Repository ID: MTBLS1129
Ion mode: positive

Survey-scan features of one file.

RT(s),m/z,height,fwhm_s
195,843.362,4.5e3,2
195,426.249,4.5e3,3
196,562.346,2.5e4,3
196,339.046,2.4e4,2
196,450.039,1.9e4,2
196,215.047,1.5e4,2
196,567.300,1.1e4,3
196,472.023,1.0e4,2
196,695.960,7.3e3,2
196,411.004,6.9e3,2
196,695.755,5.3e3,3
196,167.548,5.0e3,173
196,696.159,4.5e3,2
196,203.063,9.5e3,4
196,564.288,6.2e3,3
196,259.203,2.1e4,3
196,828.510,5.8e3,2
196,406.049,1.1e4,2
196,423.273,7.5e3,2
196,414.762,6.5e3,2
196,425.752,4.9e3,1
196,833.462,4.5e3,2
197,983.866,4.7e3,3
197,983.729,4.6e3,3
197,584.356,3.5e4,3
197,586.833,3.0e4,3
197,575.844,1.7e4,2
197,589.313,1.5e4,2
197,504.319,1.3e4,2
197,506.797,9.6e3,2
197,586.302,8.8e3,2
197,495.807,6.9e3,2
197,793.431,5.9e3,2
197,149.043,5.3e3,2
197,983.584,4.7e3,3
197,465.287,1.2e4,2
197,644.363,7.6e3,2
197,516.303,7.4e3,2
197,467.760,7.4e3,2
197,912.535,6.6e3,2
197,456.773,6.5e3,2
198,578.352,4.3e4,2
198,718.434,1.6e4,3
198,774.404,1.5e4,2
198,560.341,1.2e4,3
198,631.353,1.1e4,2
198,758.709,5.6e3,1
198,677.330,5.4e3,1
198,641.813,4.6e3,2
198,299.109,3.1e4,2
198,542.332,1.7e4,2
198,524.320,1.5e4,2
198,656.767,7.0e3,2
198,476.209,4.8e3,2
198,315.078,4.8e3,2
198,406.653,2.1e4,2
198,567.263,7.8e3,1
198,720.452,7.4e3,2
198,425.628,5.9e3,2
198,391.159,5.3e3,2
198,910.059,5.1e3,3
199,611.326,1.5e4,2
199,526.333,1.3e4,2
199,742.433,1.0e4,2
199,600.332,9.5e3,3
199,445.290,7.7e3,2
199,767.165,7.1e3,4
199,910.273,4.8e3,3
199,528.284,4.7e3,1
199,608.845,3.7e4,3
199,597.857,1.9e4,3
199,608.316,1.0e4,3
199,819.054,1.0e4,3
199,744.690,7.8e3,4
199,996.808,7.7e3,3
199,528.810,6.7e3,2
199,909.831,5.7e3,4
199,857.774,3.2e4,4
199,659.753,3.0e4,4
199,952.855,2.7e4,4
199,905.917,2.3e4,3
199,906.099,2.2e4,3
199,996.408,1.4e4,3
199,660.059,1.4e4,2
199,664.875,9.4e3,3
199,956.741,8.3e3,4
199,953.188,7.6e3,4
199,612.774,5.9e3,4
199,914.441,5.8e3,2
199,285.131,5.3e3,2
199,944.067,5.2e3,3
199,906.462,4.9e3,7
199,955.074,4.9e3,4
199,247.086,4.9e3,2
199,933.795,4.9e3,2
199,517.815,4.8e3,2
199,957.185,4.6e3,5
199,662.743,4.6e3,2
200,952.524,4.2e4,4
200,952.409,3.5e4,4
200,766.858,3.2e4,4
200,651.059,2.8e4,3
200,830.678,2.6e4,3
200,939.960,2.4e4,4
200,939.847,2.1e4,4
200,651.215,2.1e4,3
200,939.743,2.1e4,4
200,952.966,1.9e4,4
200,705.560,1.7e4,3
200,185.114,1.7e4,2
200,830.846,1.5e4,3
200,940.298,1.1e4,5
200,906.282,1.1e4,2
200,861.268,1.0e4,4
200,996.711,1.0e4,5
200,956.850,9.0e3,4
200,487.295,8.9e3,2
200,956.962,8.6e3,3
200,783.166,8.5e3,3
200,859.574,7.0e3,3
200,712.438,6.3e3,3
200,861.569,5.9e3,2
200,850.064,5.8e3,2
200,489.774,5.6e3,2
200,848.465,5.2e3,3
200,726.732,4.7e3,4
200,944.186,4.7e3,2
200,954.961,4.6e3,4
200,726.844,4.6e3,3
200,705.397,3.8e4,3
200,714.982,2.9e4,4
200,769.523,2.5e4,3
200,712.154,2.2e4,3
200,779.985,2.0e4,3
200,767.014,1.5e4,3
200,940.185,1.4e4,4
200,664.745,1.2e4,4
200,846.475,1.2e4,4
200,857.978,9.4e3,4
200,861.469,7.5e3,4
200,780.163,7.0e3,3
200,612.630,5.4e3,3
200,846.170,3.6e4,4
200,715.145,9.2e3,2
200,957.073,5.1e3,4
200,764.846,4.9e3,2
201,630.858,4.3e4,2
201,619.869,2.3e4,2
201,633.338,1.6e4,3
201,630.330,1.0e4,2
201,622.346,8.5e3,3
201,927.044,7.1e3,2
201,927.242,5.7e3,2
201,773.055,5.6e3,3
201,726.394,4.9e3,3
201,788.418,3.0e4,3
201,772.724,1.9e4,1
201,240.150,1.9e4,2
201,538.337,1.6e4,3
201,926.845,1.1e4,2
201,631.861,9.9e3,3
201,772.872,9.3e3,3
201,664.406,7.1e3,2
201,467.301,7.1e3,2
201,895.425,6.2e3,2
201,819.047,6.1e3,3
201,926.638,6.1e3,2
201,774.595,5.7e3,2
201,550.822,5.5e3,2
201,746.524,5.5e3,2
201,231.904,5.3e3,6
201,548.846,4.6e3,2
201,394.708,9.0e3,3
201,750.961,7.4e3,1
201,746.696,5.2e3,3
201,746.352,4.6e3,1
201,490.276,4.0e4,2
201,756.450,2.7e4,2
201,536.280,2.5e4,2
201,540.351,1.7e4,2
201,716.459,1.3e4,2
201,703.268,1.0e4,2
201,339.836,6.9e3,2
201,956.627,4.6e3,3
202,690.620,1.0e4,2
202,527.955,8.9e3,2
202,527.704,8.9e3,2
202,780.071,8.5e3,2
202,641.883,2.0e4,2
202,655.351,1.9e4,3
202,651.394,1.8e4,2
202,653.875,1.5e4,3
202,942.394,9.0e3,3
202,644.356,8.1e3,3
202,563.768,6.9e3,2
202,509.306,6.6e3,3
202,651.901,6.1e3,3
202,652.343,1.1e4,3
202,508.954,6.3e3,2
202,663.336,4.7e3,4
202,610.944,4.5e3,2
203,610.743,8.4e3,2
203,610.541,8.0e3,2
203,509.122,5.7e3,2
203,236.999,5.3e3,8
203,610.340,5.2e3,2
203,570.359,5.0e3,2
203,744.414,9.1e3,3
204,663.897,1.9e4,2
204,674.357,9.8e3,2
204,666.372,9.2e3,2
204,972.864,4.8e3,2
204,531.323,4.5e3,1
204,682.873,4.5e3,3
204,677.370,1.9e4,3
204,180.101,9.8e3,3
204,991.698,5.3e3,2
204,755.061,5.0e3,4
204,922.506,4.9e3,3
204,215.092,4.7e3,11
204,932.884,1.7e4,3
204,495.199,6.2e3,2
204,427.676,5.5e3,2
205,933.002,1.9e4,3
205,704.884,4.5e3,3
205,685.908,1.6e4,3
205,511.325,6.5e3,2
205,688.384,6.2e3,3
205,699.379,1.5e4,3
205,740.922,1.4e4,2
205,203.063,1.2e4,3
205,696.370,9.3e3,2
205,388.192,5.1e3,2
205,464.930,4.9e3,3
206,736.447,2.5e4,2
206,560.344,1.4e4,2
206,774.402,6.6e3,2
206,720.441,9.5e3,1
206,842.396,6.2e3,2
206,842.808,6.0e3,2
206,873.942,7.0e3,2
206,406.049,6.8e3,2
207,718.912,4.1e4,3
207,707.921,1.2e4,2
207,721.392,1.2e4,3
207,533.344,6.8e3,2
207,231.904,5.9e3,3
207,477.960,5.3e3,2
207,483.635,4.7e3,3
207,486.588,4.5e3,5
207,485.284,6.9e3,3
207,479.613,6.4e3,2
207,486.581,5.5e3,3
207,514.630,5.2e3,2
207,769.618,4.6e3,3
207,616.104,7.3e3,3
207,615.701,9.7e3,3
207,615.901,9.6e3,3
207,637.324,6.9e3,2
207,769.629,5.4e3,2
207,615.500,5.3e3,2
207,616.303,4.6e3,2
208,740.925,3.0e4,3
208,743.405,1.3e4,2
208,729.933,8.9e3,3
208,494.285,7.5e3,3
208,769.373,5.9e3,2
208,750.743,2.1e4,2
208,499.960,8.6e3,3
208,498.310,6.6e3,2
208,492.635,6.4e3,3
208,740.396,5.1e3,3
208,501.259,5.1e3,3
208,474.358,1.8e4,2
208,555.350,8.6e3,2
208,305.185,6.1e3,6
208,751.685,5.5e3,2
208,588.829,5.3e3,2
208,557.826,4.8e3,2
209,788.419,8.9e3,3
209,751.944,8.9e3,3
209,757.446,6.0e3,2
209,991.507,6.0e3,3
209,515.938,5.0e3,3
209,762.936,2.1e4,3
209,304.248,7.8e3,2
209,507.310,7.1e3,3
209,508.957,6.4e3,3
209,720.794,5.2e3,2
209,514.284,5.0e3,2
209,765.414,4.8e3,4
209,760.458,3.3e4,2
209,514.636,1.1e4,2
209,156.041,9.6e3,170
209,512.987,8.3e3,3
209,516.284,7.3e3,3
210,231.907,5.8e3,3
210,577.369,1.0e4,3
210,558.328,7.8e3,3
210,787.424,5.8e3,3
210,787.940,4.5e3,2
210,782.472,2.3e4,3
210,784.954,1.4e4,5
210,529.311,1.0e4,3
210,527.662,9.1e3,3
210,331.208,8.2e3,4
210,523.636,6.4e3,3
210,521.982,6.1e3,3
210,528.958,4.5e3,3
211,740.418,4.3e4,2
211,560.340,2.4e4,2
211,184.002,1.3e4,114
211,557.018,4.8e3,2
211,98.983,4.7e3,3
211,316.053,1.9e4,1
211,188.918,1.4e4,1
211,231.908,9.9e3,6
211,280.096,8.0e3,2
211,273.953,6.5e3,21
211,572.342,3.9e4,2
211,770.425,3.8e4,2
211,590.352,3.5e4,2
211,430.330,2.4e4,2
211,448.341,1.8e4,2
211,758.425,1.8e4,3
211,255.942,1.3e4,10
211,730.436,9.1e3,3
211,748.725,7.5e3,2
211,554.332,6.6e3,2
212,804.487,1.7e4,3
212,558.815,1.2e4,2
212,542.335,1.1e4,4
212,599.380,1.0e4,1
212,806.960,9.7e3,5
212,543.986,9.3e3,4
212,536.660,5.6e3,3
212,538.312,5.0e3,3
212,545.636,5.0e3,4
212,744.411,8.3e3,2
212,882.888,6.5e3,2
212,601.582,5.9e3,2
213,171.148,3.6e4,2
213,826.500,1.1e4,4
213,558.661,8.7e3,2
213,679.355,7.2e3,3
213,557.010,7.0e3,4
213,828.980,7.0e3,5
213,465.889,6.5e3,2
213,690.342,4.6e3,3
213,712.051,1.5e4,2
213,621.392,1.0e4,3
214,631.314,7.2e3,2
214,631.067,4.8e3,2
214,648.765,1.6e4,2
214,848.515,6.3e3,4
214,631.059,5.4e3,2
214,573.672,5.2e3,4
214,850.984,4.6e3,4
214,728.417,1.4e4,3
214,706.436,9.3e3,4
214,571.687,7.1e3,4
214,629.791,6.3e3,2
214,850.996,4.8e3,5
214,643.404,1.1e4,2
215,971.296,5.1e3,2
216,620.114,5.0e3,2
216,717.863,4.8e3,2
216,706.875,3.4e4,2
216,714.855,3.0e4,2
216,613.344,2.4e4,2
216,665.417,1.0e4,2
216,725.843,8.1e3,2
216,489.556,7.8e3,2
216,471.580,7.2e3,2
216,733.824,6.7e3,2
217,562.357,3.7e4,2
217,690.380,8.8e3,2
217,544.347,6.2e3,3
217,231.904,5.8e3,3
217,607.552,5.4e3,2
217,607.300,4.7e3,2
217,758.408,2.9e4,5
217,720.938,2.1e4,3
217,687.430,1.1e4,2
217,721.075,6.0e3,2
217,465.952,5.2e3,2
217,684.096,5.0e3,2
217,522.342,3.5e4,4
217,576.616,3.3e4,3
217,742.713,3.2e4,3
217,684.431,1.5e4,4
217,149.059,1.1e4,3
217,464.301,6.0e3,2
217,726.458,5.1e3,4
217,689.912,4.5e3,2
218,540.353,2.3e4,4
218,861.426,1.0e4,2
218,656.059,6.4e3,3
218,379.703,6.2e3,4
218,732.727,6.1e3,2
